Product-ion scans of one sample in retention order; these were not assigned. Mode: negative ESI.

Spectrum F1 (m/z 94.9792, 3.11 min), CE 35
productMz <- c(76.9686, 94.9792)
height <- c(1000, 690)

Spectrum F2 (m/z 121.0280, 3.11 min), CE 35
productMz <- c(51.0257, 75.9822, 79.9561, 93.0332, 94.9920, 121.0282)
height <- c(35, 44, 225, 299, 63, 1000)

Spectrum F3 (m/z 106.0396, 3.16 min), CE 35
productMz <- c(64.0178, 65.0132, 106.0396)
height <- c(102, 92, 1000)

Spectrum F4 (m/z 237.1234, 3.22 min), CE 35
productMz <- c(124.0060, 181.8718, 193.1336, 237.1238)
height <- c(48, 18, 148, 1000)

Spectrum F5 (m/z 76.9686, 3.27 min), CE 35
productMz <- c(59.9658, 76.9686)
height <- c(6, 1000)

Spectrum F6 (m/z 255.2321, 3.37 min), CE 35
productMz <- c(166.0533, 255.2322)
height <- c(19, 1000)

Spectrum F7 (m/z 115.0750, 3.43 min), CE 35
productMz <- c(60.9695, 66.0872, 71.0125, 71.0487, 115.0750)
height <- c(41, 44, 275, 214, 1000)

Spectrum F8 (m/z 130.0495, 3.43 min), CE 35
productMz <- c(58.0284, 88.0389, 130.0496)
height <- c(78, 1000, 91)

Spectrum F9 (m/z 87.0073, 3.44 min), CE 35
productMz <- c(60.1843, 87.0072)
height <- c(165, 1000)

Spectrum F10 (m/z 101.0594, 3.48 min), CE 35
productMz <- c(57.0332, 59.0125)
height <- c(429, 1000)

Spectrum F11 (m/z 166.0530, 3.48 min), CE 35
productMz <- c(79.9559, 80.9637, 102.0545, 106.9793, 124.0061, 166.0530)
height <- c(483, 50, 22, 73, 39, 1000)

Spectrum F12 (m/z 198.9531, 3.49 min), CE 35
productMz <- c(80.1074, 89.8792, 97.1347, 104.0958, 128.9954, 155.0699, 174.8983, 180.9423, 181.1332, 198.9532)
height <- c(71, 78, 73, 66, 234, 114, 85, 315, 120, 1000)

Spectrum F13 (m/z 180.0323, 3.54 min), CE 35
productMz <- c(67.9090, 72.9915, 80.9639, 87.8759, 101.8567, 119.0489, 135.0434, 137.0954, 162.0697, 163.0385)
height <- c(133, 223, 166, 154, 172, 472, 801, 155, 163, 1000)

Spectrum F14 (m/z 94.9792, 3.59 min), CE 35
productMz <- c(76.9686, 94.9791)
height <- c(1000, 683)

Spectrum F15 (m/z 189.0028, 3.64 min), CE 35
productMz <- c(59.0124, 71.0124, 72.9917, 74.0234, 89.0230, 99.0549, 111.0548, 117.0180, 143.0447, 155.0448)
height <- c(322, 255, 94, 176, 1000, 84, 73, 147, 293, 268)

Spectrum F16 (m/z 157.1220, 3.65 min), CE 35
productMz <- c(65.0131, 73.0282, 84.0709, 113.0593, 120.8536, 130.0395, 134.9716, 157.1220)
height <- c(19, 28, 23, 193, 24, 48, 23, 1000)

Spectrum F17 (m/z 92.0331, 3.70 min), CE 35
productMz <- c(52.0637, 60.8881, 65.0132, 74.0224, 75.9889, 84.0973, 90.0173, 92.0330)
height <- c(6, 7, 19, 27, 8, 8, 18, 1000)

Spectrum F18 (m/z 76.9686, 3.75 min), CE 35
productMz <- c(75.9608, 76.9686)
height <- c(67, 1000)

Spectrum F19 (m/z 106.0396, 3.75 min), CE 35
productMz <- c(57.0426, 58.9752, 64.0179, 65.0131, 77.9487, 106.0396)
height <- c(20, 23, 98, 143, 25, 1000)

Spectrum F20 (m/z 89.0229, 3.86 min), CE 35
productMz <- c(71.0124, 87.0072, 89.0229)
height <- c(26, 18, 1000)

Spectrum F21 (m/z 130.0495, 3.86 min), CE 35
productMz <- c(58.0284, 88.0389, 130.0495)
height <- c(196, 1000, 189)

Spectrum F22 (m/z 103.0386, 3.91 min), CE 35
productMz <- c(59.0125, 73.0281, 103.0387)
height <- c(1000, 263, 301)

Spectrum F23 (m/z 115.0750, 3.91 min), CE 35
productMz <- c(71.0124, 71.0488, 115.0751)
height <- c(276, 206, 1000)

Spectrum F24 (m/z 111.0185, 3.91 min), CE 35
productMz <- c(83.0123, 83.0488, 95.9910, 111.0186)
height <- c(23, 13, 12, 1000)

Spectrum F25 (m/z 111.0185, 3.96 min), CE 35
productMz <- c(53.7228, 61.0966, 68.9943, 91.1970, 94.9792, 105.4392)
height <- c(78, 72, 1000, 93, 110, 102)

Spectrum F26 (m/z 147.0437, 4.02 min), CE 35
productMz <- c(87.0071, 101.0220, 119.0489, 147.0434)
height <- c(126, 114, 329, 1000)

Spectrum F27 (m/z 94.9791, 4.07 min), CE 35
productMz <- c(76.9686, 94.9792)
height <- c(1000, 648)

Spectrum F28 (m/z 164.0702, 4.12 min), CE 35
productMz <- c(72.0077, 147.0437, 164.0704)
height <- c(314, 1000, 555)

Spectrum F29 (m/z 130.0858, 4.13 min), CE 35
productMz <- c(58.0285, 88.0389, 89.0229, 130.0859)
height <- c(62, 64, 6, 1000)

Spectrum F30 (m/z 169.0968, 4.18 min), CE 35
productMz <- c(71.0123, 85.9270, 125.0956, 169.0970)
height <- c(95, 15, 66, 1000)

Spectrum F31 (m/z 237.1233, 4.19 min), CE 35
productMz <- c(68.0071, 74.0233, 84.9401, 85.0392, 104.8566, 107.0487, 108.0204, 112.1437, 115.0200, 120.9753, 150.1274, 157.0114, 193.1335, 203.8690, 237.1237)
height <- c(13, 23, 13, 21, 14, 27, 16, 16, 19, 20, 17, 47, 135, 17, 1000)

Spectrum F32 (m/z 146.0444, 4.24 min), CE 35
productMz <- c(58.0284, 59.0125, 74.0234, 84.0439, 100.0391, 102.0547, 118.0653, 128.0495, 144.0441, 146.0442)
height <- c(199, 125, 258, 201, 80, 936, 89, 128, 203, 1000)

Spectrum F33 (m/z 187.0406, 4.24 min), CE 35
productMz <- c(71.0124, 115.0193, 187.0406)
height <- c(27, 499, 1000)

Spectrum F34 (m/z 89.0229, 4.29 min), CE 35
productMz <- c(61.8900, 68.9255, 71.0123, 84.9271, 87.0073, 89.0230)
height <- c(7, 8, 34, 8, 24, 1000)

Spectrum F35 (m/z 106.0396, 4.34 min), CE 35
productMz <- c(64.0179, 65.0131, 106.0397)
height <- c(96, 127, 1000)

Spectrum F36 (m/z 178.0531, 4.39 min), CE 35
productMz <- c(54.0694, 61.9869, 87.0071, 113.8841)
height <- c(290, 1000, 453, 333)

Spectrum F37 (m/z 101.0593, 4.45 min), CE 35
productMz <- c(59.0124, 73.0281)
height <- c(70, 1000)

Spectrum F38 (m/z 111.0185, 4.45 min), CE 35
productMz <- c(54.2609, 79.3666, 83.0123, 106.5360, 111.0184)
height <- c(41, 48, 96, 48, 1000)

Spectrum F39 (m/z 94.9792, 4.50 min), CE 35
productMz <- c(76.9686, 94.9792)
height <- c(1000, 608)

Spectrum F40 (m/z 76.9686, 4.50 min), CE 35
productMz <- c(59.9660, 76.9686)
height <- c(7, 1000)

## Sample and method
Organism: Mus musculus
Acquired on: Thermo Q Exactive Orbitrap
Genotype: wild type
Material: placenta
Method: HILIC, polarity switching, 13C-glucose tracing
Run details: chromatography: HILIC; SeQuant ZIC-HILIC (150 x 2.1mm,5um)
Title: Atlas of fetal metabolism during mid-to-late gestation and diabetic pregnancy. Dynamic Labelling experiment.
